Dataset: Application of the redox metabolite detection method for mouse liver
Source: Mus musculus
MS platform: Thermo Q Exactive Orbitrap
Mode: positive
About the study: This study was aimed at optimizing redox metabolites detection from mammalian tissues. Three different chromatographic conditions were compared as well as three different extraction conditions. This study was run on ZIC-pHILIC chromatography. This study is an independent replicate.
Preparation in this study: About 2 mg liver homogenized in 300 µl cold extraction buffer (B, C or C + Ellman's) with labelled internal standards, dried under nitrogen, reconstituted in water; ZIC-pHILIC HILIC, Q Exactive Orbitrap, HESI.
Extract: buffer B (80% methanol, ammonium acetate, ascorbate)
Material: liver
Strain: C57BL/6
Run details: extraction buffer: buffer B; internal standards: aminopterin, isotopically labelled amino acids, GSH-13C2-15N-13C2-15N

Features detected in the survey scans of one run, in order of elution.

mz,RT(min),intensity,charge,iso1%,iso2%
247.129,8.99,1.1e5,-,-,-
524.049,8.99,1.0e5,-,-,-
806.567,8.99,9.0e4,-,-,-
588.446,8.99,7.3e4,-,-,-
126.013,8.99,6.5e4,-,-,-
664.026,8.99,5.9e4,-,-,-
71.073,8.99,5.2e4,-,-,-
179.129,8.99,4.8e4,-,-,-
115.075,8.99,3.9e4,-,-,-
167.154,8.99,3.5e4,-,-,-
98.984,9.01,1.8e5,-,-,-
284.106,9.01,1.8e5,-,-,-
395.024,9.01,1.7e5,-,-,-
848.127,9.01,1.6e5,-,-,-
445.162,9.01,1.4e5,-,-,-
309.129,9.01,1.1e5,-,-,-
222.113,9.01,8.8e4,-,-,-
605.172,9.01,8.8e4,-,-,-
155.107,9.01,6.8e4,-,-,-
87.017,9.01,6.7e4,-,-,-
204.995,9.01,6.6e4,-,-,-
535.123,9.01,6.6e4,-,-,-
761.586,9.01,6.3e4,-,-,-
97.027,9.01,6.2e4,-,-,-
870.108,9.01,6.0e4,-,-,-
708.487,9.01,5.7e4,-,-,-
207.124,9.01,5.3e4,-,-,-
87.092,9.01,5.2e4,-,-,-
107.070,9.01,4.5e4,-,-,-
229.236,9.01,4.4e4,-,-,-
695.132,9.04,2.0e5,-,-,-
559.157,9.04,2.0e5,-,-,-
598.099,9.04,2.0e5,-,-,-
130.043,9.04,1.7e5,-,-,-
577.158,9.04,1.0e5,-,-,-
473.084,9.04,8.9e4,-,-,-
152.118,9.04,7.3e4,-,-,-
165.113,9.04,7.0e4,-,-,-
86.096,9.04,6.6e4,-,-,-
117.139,9.04,6.0e4,-,-,-
